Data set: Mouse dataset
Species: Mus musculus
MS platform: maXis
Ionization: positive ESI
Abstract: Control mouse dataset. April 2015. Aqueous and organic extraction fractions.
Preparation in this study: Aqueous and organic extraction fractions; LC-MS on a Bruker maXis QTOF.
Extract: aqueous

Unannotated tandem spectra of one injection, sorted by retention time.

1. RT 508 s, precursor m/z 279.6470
98.9850;4.3
104.1060;49.7
105.1076;4.0
110.9735;5.0
112.9900;47.9
118.9197;32.0
121.0206;3.6
124.9998;31.2
130.0257;4.4
131.0021;8.1
135.9235;9.1
136.9307;55.9
139.0295;4.3
154.9414;19.8
162.9464;47.8
163.0138;5.4
163.9556;4.0
165.0289;3.8
166.0618;21.9
172.9513;5.4
180.9570;31.1
181.9619;7.4
184.0730;100.0
185.0780;8.7
192.9572;16.6
198.9679;16.0
208.0033;5.6
210.9676;17.8
216.9764;7.3
224.1018;3.6
228.9776;5.1
236.9823;3.8
240.0307;7.4
240.1004;10.9
241.1035;3.6
254.9943;4.4

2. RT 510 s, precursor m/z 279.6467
97.9654;4.5
104.1057;34.6
105.1101;4.5
112.9899;43.6
118.9196;26.8
121.0182;4.6
124.9991;34.3
131.0000;8.6
135.9217;7.7
136.9299;44.9
139.0289;4.4
154.9403;21.5
162.9458;49.4
163.0141;4.8
163.9550;5.0
166.0641;15.2
166.9373;5.6
172.9526;7.1
180.9566;26.2
181.0260;7.8
181.9656;5.6
184.0731;100.0
185.0758;4.6
192.9572;24.5
198.9680;18.5
199.9751;7.2
210.9674;21.8
216.9786;4.5
222.0215;4.4
224.0558;5.2
226.0145;4.9
236.9825;4.5
240.0313;4.2
240.0989;4.9
254.9973;4.1
258.0403;4.0

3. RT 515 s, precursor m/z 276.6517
104.1072;50.2
105.1077;14.3
112.9907;23.6
118.9184;37.5
124.9993;44.4
130.9996;24.2
135.0455;13.3
135.1103;14.9
135.9281;19.2
136.9295;75.0
138.9590;24.2
139.9179;16.3
154.9402;26.0
156.9723;22.0
162.9465;39.3
165.0709;18.8
166.0586;17.3
166.9429;12.9
170.9137;40.5
170.9965;14.1
172.9511;28.0
173.9199;22.0
180.9138;15.7
180.9557;58.9
184.0738;100.0
192.9559;45.4
198.9673;16.7
210.9663;30.8
213.9575;23.4
215.9550;26.4
216.9482;13.3
226.9388;13.5
228.9808;13.9
240.0951;26.6
254.9986;13.3
258.0374;13.7

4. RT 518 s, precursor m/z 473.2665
120.9654;8.6
136.9307;14.6
145.9975;2.7
154.9401;4.3
164.0099;1.9
176.9910;2.7
192.9555;10.2
195.0027;11.2
210.9666;13.1
216.9853;2.5
228.9780;5.4
234.9072;4.8
252.9190;4.5
257.2471;2.4
270.9311;2.3
272.9243;2.6
290.9343;11.2
295.1924;2.0
308.9451;19.6
313.2052;3.0
313.2721;43.4
314.2758;7.2
346.9605;4.9
353.2617;6.4
364.9696;10.2
382.9864;2.1
393.1687;3.1
415.2209;13.2
431.1849;17.4
432.1937;2.2
433.2317;100.0
434.2339;7.6
449.1960;34.6
450.1995;7.3
467.2084;9.8
468.2099;4.8

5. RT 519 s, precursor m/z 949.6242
104.1066;10.1
184.0737;25.9
185.0765;1.2
478.3286;5.1
479.3326;1.2
496.3417;100.0
497.3431;30.5
498.3457;4.4

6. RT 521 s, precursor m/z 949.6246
104.1065;7.9
184.0735;18.8
478.3283;4.1
479.3325;1.0
496.3414;100.0
497.3430;24.4
498.3451;3.6

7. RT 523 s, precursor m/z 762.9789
104.1063;100.0
105.1092;7.2
184.0733;16.6
185.0757;2.1
198.0879;2.3
240.1000;4.4
313.2738;9.0
314.2755;1.8
350.1731;1.7
359.1792;3.5
359.6818;1.8
449.2003;1.9
459.2475;14.6
460.2478;4.1
475.2128;1.7
476.7698;1.8
478.2583;4.5
478.3276;20.9
479.3313;6.0
480.3325;2.1
485.7767;13.9
486.2797;7.4
496.3374;14.0
497.3416;3.8
510.3560;3.9
515.3123;44.5
515.8149;22.6
516.3154;9.0
516.8123;2.2
518.3218;16.2
519.3237;3.9
534.2849;5.5
555.1778;3.9
614.2467;3.1
658.2810;3.0
762.9790;24.2

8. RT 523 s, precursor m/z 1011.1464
104.1066;52.3
105.1087;2.1
146.9822;1.2
184.0726;4.2
198.0885;2.1
313.2769;1.1
459.2477;30.5
460.2500;5.7
478.3273;3.4
479.3330;1.1
485.7768;1.6
496.3386;11.2
497.3437;2.5
510.3534;5.4
511.3583;1.5
515.3134;7.7
515.8138;3.6
516.3203;1.4
518.3213;100.0
519.3243;17.4
520.3333;4.6
540.3025;1.1
599.4423;1.1
762.9797;6.9
763.4791;5.8
763.9822;2.8
764.4824;1.4
926.5159;2.2
927.5206;1.8
1011.1469;13.3

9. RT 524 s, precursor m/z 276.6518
102.9260;7.1
104.1060;27.1
112.9913;28.7
118.9188;18.1
125.0004;11.8
130.0300;12.5
131.0025;15.3
135.9218;16.8
136.9299;33.3
139.0306;6.1
145.9879;6.4
150.0460;6.2
154.9421;7.9
156.9174;6.4
158.9634;6.8
162.9503;24.4
166.9454;6.2
170.9132;10.7
180.9573;34.8
183.7953;7.0
184.0728;100.0
187.1426;7.1
192.9583;24.2
198.9643;8.1
199.9692;9.1
208.1338;6.4
210.9671;11.0
211.9759;7.0
212.9884;6.6
215.9292;6.1
225.1113;6.2
226.9326;12.3
239.1830;6.0
240.0322;9.8
270.0529;6.4

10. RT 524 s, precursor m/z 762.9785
104.1064;100.0
105.1091;8.3
184.0727;22.2
198.0898;2.9
240.0980;6.1
313.2728;10.3
314.2770;2.1
316.9450;1.9
359.1779;4.2
431.1874;2.4
449.2007;2.7
459.2473;24.6
460.2523;4.5
478.2589;5.0
478.3286;18.8
479.3320;5.8
485.7747;13.1
486.2802;5.3
486.7768;1.8
496.3380;19.7
497.3405;5.9
510.3537;4.7
515.3115;46.7
515.8136;26.4
516.3168;6.7
516.8169;3.7
517.3054;2.3
518.3206;29.2
519.3190;4.0
529.1646;1.8
534.2831;3.7
540.3105;2.3
555.1804;4.1
614.2509;2.1
658.2789;2.8
762.9787;28.5

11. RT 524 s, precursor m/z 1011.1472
104.1064;49.9
105.1093;2.4
146.9810;1.2
184.0727;4.3
198.0876;1.0
313.2741;1.3
459.2479;39.4
460.2493;4.7
478.3284;3.0
485.7759;1.6
496.3378;14.5
497.3387;3.7
510.3549;5.7
511.3591;1.8
515.3126;8.1
515.8170;3.9
516.3202;2.3
518.3215;100.0
519.3242;18.2
520.3362;4.5
599.4327;1.2
762.9769;7.4
763.4814;6.7
763.9791;3.1
764.4902;1.4
926.5187;2.1
927.5292;1.0
991.6655;1.8
1011.1489;11.9

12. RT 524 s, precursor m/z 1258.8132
104.1063;100.0
105.1108;6.8
184.0724;18.8
198.0874;4.5
459.2469;24.4
460.2570;5.1
478.3241;6.0
496.3393;73.1
497.3431;14.7
510.3532;23.4
511.3578;5.9
515.3153;23.1
515.8144;16.1
516.3158;7.6
518.3206;76.5
519.3217;25.4
520.3276;4.8
599.4395;6.5
762.9833;18.8
763.4802;23.4
763.9755;9.6
764.4840;5.6
926.5159;7.7
927.5256;4.4
991.6653;11.7
992.6678;7.2
1010.6464;65.3
1011.1459;67.8
1011.6528;39.4
1012.1550;25.2
1012.6566;8.4
1013.6427;26.5
1014.6553;18.4
1015.6548;8.0
1035.6227;4.8
1258.8182;16.0

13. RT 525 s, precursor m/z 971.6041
104.1065;19.3
105.1114;1.6
184.0732;24.5
258.1146;1.5
313.2705;3.5
459.2475;19.0
460.2485;5.3
461.2492;1.3
478.3269;6.4
479.3365;1.2
496.3383;100.0
497.3408;14.0
498.3391;2.5
518.3207;76.4
519.3223;16.0
520.3318;5.4
521.3348;1.6
522.3530;1.1
926.5247;1.4

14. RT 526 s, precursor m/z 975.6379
104.1060;11.2
184.0729;23.2
185.0751;2.3
313.2722;1.1
459.2484;3.1
478.3266;5.9
479.3316;2.3
482.3607;2.4
496.3396;100.0
497.3426;22.7
498.3447;5.0
518.3203;8.0
519.3212;5.2
520.3321;2.2
522.3530;3.2

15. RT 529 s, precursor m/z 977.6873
104.1064;22.0
105.1094;2.3
184.0730;19.7
313.2733;1.1
478.3295;3.4
479.3301;1.2
482.3599;100.0
483.3629;25.8
484.3665;4.6
496.3390;68.0
497.3413;17.2
498.3425;2.9
504.3428;1.2
518.3198;1.6
522.3531;1.5
540.3631;1.3
977.6907;17.3

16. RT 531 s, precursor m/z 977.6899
104.1063;28.7
105.1086;1.5
124.9982;1.3
184.0732;26.0
185.0769;1.1
258.1102;1.3
478.3253;5.2
479.3326;2.2
480.3384;1.5
482.3598;100.0
483.3623;23.9
484.3643;4.7
496.3389;93.3
497.3423;23.7
498.3420;4.4
504.3406;1.1
510.3553;1.4
518.3203;1.6
522.3544;1.1
540.3617;3.6
585.4551;1.4
977.6913;17.0

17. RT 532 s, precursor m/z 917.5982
104.1060;11.1
142.0263;2.3
155.0100;5.5
184.0730;2.9
198.0517;3.2
216.0623;4.5
265.2517;1.8
266.2838;13.5
267.2870;2.7
284.2939;8.7
285.2974;1.9
308.2941;7.4
339.2893;97.0
340.2928;20.5
341.2950;2.5
364.2589;3.0
395.2529;1.6
419.2552;6.5
420.2851;9.1
421.2887;2.6
438.2975;68.8
439.2997;15.4
440.3036;3.5
460.2798;2.1
462.2970;24.5
463.3007;6.9
464.2952;1.3
480.3086;100.0
481.3125;24.3
482.3595;77.9
483.3618;14.4
484.3675;2.6
496.3360;1.9
587.1973;1.1
894.4787;1.5
913.5422;1.1

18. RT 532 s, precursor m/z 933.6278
104.1063;10.9
184.0731;22.0
185.0759;1.5
258.1122;1.0
313.2729;1.5
339.2871;2.1
438.2948;2.2
454.2919;1.1
478.3293;5.9
479.3291;1.5
480.3235;1.4
482.3582;2.1
496.3398;100.0
497.3428;26.3
498.3445;4.5

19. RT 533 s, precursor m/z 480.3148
95.0844;1.0
98.9835;3.5
104.1069;68.0
105.1094;3.3
109.1003;1.5
121.1004;1.5
123.1166;1.0
124.9998;40.6
135.1170;2.1
136.9310;1.6
149.1313;1.1
155.0100;3.8
166.0629;15.5
173.0204;1.6
181.0262;19.9
182.0293;1.7
184.0741;100.0
185.0758;4.7
192.9568;1.3
216.0626;1.8
240.0995;16.7
241.1017;1.6
247.2411;1.4
265.2511;2.9
266.2825;1.4
308.2950;12.7
309.2989;3.1
339.2902;91.1
340.2928;17.5
341.2947;2.5
457.2035;1.2
475.2115;2.1

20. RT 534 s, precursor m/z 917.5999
104.1065;7.3
142.0254;1.2
155.0093;3.4
181.0260;1.5
184.0724;3.4
198.0525;2.3
216.0637;4.9
240.0998;2.7
265.2522;2.0
266.2837;12.5
267.2880;2.5
284.2940;7.9
285.2970;1.8
308.2950;5.2
339.2899;83.1
340.2925;17.3
341.2933;2.5
364.2614;2.7
395.2538;1.3
419.2556;6.7
420.2837;8.5
421.2882;1.9
438.2973;52.3
439.3004;11.8
440.3038;2.2
462.2968;22.4
463.3002;6.0
480.3153;80.4
480.3410;100.0
481.3450;25.7
482.3587;24.3
483.3618;4.9

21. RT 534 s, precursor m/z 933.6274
104.1064;10.7
184.0733;26.7
185.0757;1.5
258.1108;1.0
266.2820;1.2
313.2733;2.7
339.2883;2.5
438.2973;3.3
454.2918;1.9
462.2962;1.5
478.3284;4.5
479.3303;1.9
480.3414;8.7
481.3479;2.5
482.3603;2.3
496.3395;100.0
497.3408;24.1
498.3446;4.5
522.3508;1.1
894.4825;1.0

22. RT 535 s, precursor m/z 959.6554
104.1068;8.4
181.0263;1.3
184.0735;9.5
240.0998;2.2
339.2896;3.4
480.3470;100.0
481.3487;21.4
482.3568;7.7
483.3601;1.2
504.3450;1.8
522.3563;43.2
523.3590;10.7
524.3606;1.4

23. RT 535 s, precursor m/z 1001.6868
104.1065;13.6
181.0260;1.0
184.0739;20.3
240.0995;1.6
480.3460;81.0
481.3484;18.2
482.3571;6.0
483.3607;1.2
504.3445;3.9
505.3476;1.3
522.3570;100.0
523.3590;24.9
524.3611;3.7
1001.6927;18.7

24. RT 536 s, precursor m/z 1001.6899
104.1067;16.2
181.0255;1.4
184.0735;20.8
185.0760;1.2
240.0989;1.8
480.3460;76.6
481.3485;17.1
482.3560;7.4
483.3610;1.2
504.3449;4.1
505.3487;1.3
522.3568;100.0
523.3588;22.7
524.3615;3.3
1001.6918;16.6

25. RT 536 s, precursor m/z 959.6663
104.1067;10.5
181.0252;1.2
184.0741;13.3
240.0999;2.1
339.2893;2.3
480.3459;100.0
481.3486;19.7
482.3567;7.5
483.3604;1.1
504.3452;2.2
522.3558;51.7
523.3585;12.5
524.3615;2.2

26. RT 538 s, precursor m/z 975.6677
104.1060;19.0
105.1083;1.2
124.9984;1.7
184.0726;29.9
185.0766;1.8
240.1014;2.2
258.1129;2.0
438.2903;2.0
464.3088;1.0
478.3271;6.3
479.3352;2.6
480.3436;80.4
481.3459;20.9
482.3574;10.5
483.3629;1.6
494.3605;2.1
496.3394;100.0
497.3416;27.3
498.3440;5.0
502.3247;1.5
504.3419;1.3
510.3541;1.6
522.3539;21.7
523.3555;6.0
524.3611;1.6
544.3292;1.4
599.4344;1.2
975.6747;14.6

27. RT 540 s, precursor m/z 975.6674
104.1058;21.0
105.1084;1.4
125.0008;1.8
181.0255;2.4
184.0728;35.5
185.0741;1.7
240.1013;2.9
258.1122;1.1
339.2868;1.7
447.2583;1.0
478.3297;4.7
479.3331;1.7
480.3444;71.8
481.3464;20.5
482.3555;7.7
483.3626;1.1
496.3397;100.0
497.3412;28.2
498.3464;3.3
499.3480;1.3
502.3232;2.4
504.3440;1.2
510.3513;3.2
518.3212;2.8
519.3173;1.0
522.3539;17.4
523.3588;6.6
524.3621;2.4
544.3270;1.9
936.5507;1.1
975.6740;16.3

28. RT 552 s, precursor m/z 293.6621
95.0442;15.0
98.9757;15.9
103.0529;15.3
104.1067;60.0
105.0717;14.2
107.0813;13.9
112.0228;16.8
112.9910;35.2
118.8954;14.4
118.9195;68.6
124.9984;66.4
131.0016;17.5
136.9297;100.0
139.0320;15.5
140.9627;16.4
142.0470;15.3
148.1143;14.8
154.9403;31.0
158.9675;13.9
160.9847;14.4
162.9463;52.4
172.9517;16.8
176.9780;21.7
178.9414;16.1
180.9566;30.5
184.0739;92.0
192.9572;44.0
195.9899;29.0
209.9524;16.1
210.9643;28.3
216.9797;21.2
237.9890;14.2
240.0969;20.3
244.0088;15.3
258.1097;14.4
277.2101;19.9

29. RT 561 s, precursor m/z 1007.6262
104.1049;1.7
130.0854;1.8
155.0116;2.7
173.0222;1.7
184.0728;24.9
185.0755;2.4
198.0517;1.4
216.0627;4.1
267.2649;1.4
310.3105;2.9
311.3108;1.4
339.2897;3.4
340.2930;1.3
341.3047;99.2
342.3071;21.2
343.3084;3.4
421.2686;13.9
422.2735;2.8
464.3126;24.7
465.3136;4.3
480.3405;6.8
481.3408;1.8
482.3231;100.0
483.3256;24.2
484.3262;3.9
508.3050;2.6
509.3111;1.2
522.3519;1.8
523.3575;2.0
524.3688;20.4
525.3723;6.3
526.3141;6.0
527.3167;1.8
958.5348;1.1

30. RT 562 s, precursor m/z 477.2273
80.9842;2.8
98.9826;7.5
104.1059;56.4
105.1091;2.9
121.1007;4.5
124.9985;64.9
136.9300;7.0
142.0218;4.0
149.1312;2.7
154.9381;3.0
166.0613;25.5
181.0265;34.7
182.0286;2.6
184.0730;100.0
185.0750;4.5
192.9575;9.8
198.0529;2.6
210.9665;6.5
228.9738;4.3
240.0994;44.4
241.1013;4.3
265.2478;3.7
308.2947;6.5
310.3061;2.9
337.2732;2.7
339.2871;33.9
340.2924;7.1
341.3025;25.0
422.2022;4.3
433.2302;3.3
434.2526;3.0
451.1965;3.0
451.2541;2.9
459.2201;7.0
475.3650;5.0
477.2294;10.2

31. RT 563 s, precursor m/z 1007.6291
104.1055;5.9
106.0490;1.1
155.0100;1.6
184.0727;39.8
185.0739;1.9
216.0641;4.1
310.3083;4.5
311.3134;1.5
341.3046;67.5
342.3078;16.0
343.3093;2.0
421.2693;7.8
422.2730;1.8
464.3126;20.1
465.3164;4.4
480.3420;1.8
482.3239;76.9
483.3265;19.0
484.3294;3.9
506.3582;4.9
507.3576;1.2
508.3017;1.8
522.3527;3.4
523.3569;1.7
524.3705;100.0
525.3734;31.2
526.3080;6.2
526.3757;7.5
527.3160;1.3
527.3710;1.2
879.4863;1.0
940.5284;1.2
941.5419;1.0
958.5309;2.0
959.5554;1.2
1001.5948;1.2

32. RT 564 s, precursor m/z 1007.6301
104.1061;7.7
184.0732;20.8
185.0759;1.2
310.3086;1.1
341.3046;16.7
342.3087;3.6
421.2695;1.9
464.3125;4.3
465.3159;1.3
482.3231;15.7
483.3275;4.3
506.3607;3.8
507.3629;1.4
524.3715;100.0
525.3739;25.3
526.3751;5.4

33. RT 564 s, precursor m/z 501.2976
104.1053;2.2
118.9170;2.4
120.9655;2.7
136.9308;11.7
154.9409;5.1
161.9591;2.8
176.9960;3.6
192.9570;8.7
195.0033;13.3
210.9664;5.7
216.8984;2.3
228.9777;3.5
234.9079;2.6
252.9183;2.7
270.9286;2.6
290.9348;20.5
308.9438;15.7
313.2728;2.7
341.2299;2.5
341.3043;41.8
342.3089;4.0
346.9599;5.9
364.9712;7.5
381.2976;6.1
421.2049;2.9
443.2521;20.0
444.2552;2.5
459.2185;10.4
460.2242;2.9
461.2630;100.0
462.2648;7.6
477.2269;24.1
478.2276;8.4
479.2297;2.9
495.2398;9.4
496.2429;3.1

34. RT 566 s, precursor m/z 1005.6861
104.1064;5.7
184.0736;13.0
341.3050;2.6
482.3230;2.4
506.3601;3.4
524.3723;100.0
525.3740;22.6
526.3747;3.8

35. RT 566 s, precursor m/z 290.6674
104.1050;34.8
112.9872;22.1
118.9171;22.2
124.9984;16.0
125.0629;9.5
131.0014;13.8
135.9288;9.8
136.9305;43.8
149.0117;9.0
154.9415;26.3
156.9763;15.9
162.9453;40.1
163.0138;13.4
166.0629;17.0
166.9318;9.6
172.9124;14.0
172.9501;14.6
178.0427;9.2
180.9562;16.6
184.0732;100.0
185.0765;18.3
185.9060;8.7
188.9216;13.2
192.9550;26.6
198.9674;9.0
201.9301;8.7
208.9243;9.3
210.9697;16.3
213.0011;9.2
213.9453;13.1
216.9851;10.0
226.9413;12.0
240.0994;10.4
282.1628;11.2
284.0615;9.6
287.1491;9.0

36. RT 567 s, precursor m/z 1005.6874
104.1065;5.8
184.0732;13.8
341.3042;2.3
482.3225;2.3
506.3596;3.7
507.3615;1.1
524.3719;100.0
525.3738;23.9
526.3770;4.1

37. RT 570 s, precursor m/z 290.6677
104.1057;35.5
112.9910;50.5
113.9946;22.8
118.9213;24.0
121.0141;15.7
124.9984;23.5
131.0063;24.5
135.9257;35.5
136.9305;38.7
152.9045;19.8
153.9349;16.2
154.9402;50.2
158.0335;18.2
162.9478;37.3
165.0274;28.0
166.0596;31.5
170.9144;18.0
173.9330;16.0
178.9227;25.0
180.9542;43.8
182.0092;18.8
184.0726;100.0
188.9275;31.5
192.9567;43.0
198.9666;43.8
208.9241;21.5
210.9662;29.8
213.0009;22.3
213.9473;18.2
215.9581;24.3
228.9749;16.0
229.9727;16.0
230.1377;17.0
240.0978;22.0
258.0533;16.5
273.1459;17.7

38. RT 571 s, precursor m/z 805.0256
104.1064;100.0
105.1016;3.6
181.0274;3.8
184.0731;52.3
185.0757;5.6
198.0842;3.6
240.1005;7.8
341.3037;7.7
373.1917;8.1
374.7017;3.0
461.2602;4.2
464.3180;4.2
477.2292;5.0
487.2781;32.3
488.2842;6.3
504.3020;4.2
506.3570;16.0
507.3735;4.8
513.8047;8.9
514.3081;8.0
514.8084;4.3
524.3677;78.7
525.3722;13.8
526.3733;3.6
538.3865;4.4
543.3450;35.2
543.8483;16.6
544.3511;8.6
546.3477;31.4
547.3515;5.2
548.3444;5.2
613.2043;4.8
671.4386;3.6
686.3145;6.6
716.2974;3.7
805.0248;17.8

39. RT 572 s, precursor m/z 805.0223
104.1059;100.0
105.1088;16.3
146.9794;5.3
155.0098;5.8
184.0717;65.9
185.0752;5.8
296.9405;5.0
334.9596;4.9
339.3008;7.2
341.3084;19.2
342.3086;7.3
459.8302;6.6
477.2295;6.0
477.2656;6.7
487.2812;38.0
488.2868;9.1
506.3571;29.6
507.3617;5.4
510.3178;6.4
513.8091;4.9
514.3021;7.8
514.8054;7.3
524.3704;85.5
525.3762;28.4
526.3646;8.1
543.3464;30.3
543.8428;14.0
546.3472;49.5
547.3538;10.3
557.2111;5.0
562.3206;6.1
584.2219;4.8
626.8702;4.5
632.2445;5.9
642.2674;5.7
805.0262;14.3

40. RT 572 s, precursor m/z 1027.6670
104.1065;21.3
105.1119;4.7
146.9868;3.0
184.0723;20.4
341.2990;4.5
461.2662;6.8
466.3338;2.7
482.3158;3.1
487.2782;46.0
488.2837;8.3
489.2962;2.8
496.3398;2.3
502.3189;3.3
502.3602;3.0
504.3046;11.0
505.3078;2.4
506.3518;4.4
507.3760;2.5
508.3749;3.5
524.1771;2.3
524.3683;52.5
525.3730;19.5
526.3816;7.1
527.3696;2.6
546.3508;100.0
546.4280;3.1
547.3548;32.9
548.2947;4.8
548.3564;6.4
550.3728;2.3
570.2593;2.9
897.4504;2.9
898.4911;3.6
954.5543;2.7
958.5394;3.6
959.5525;2.8
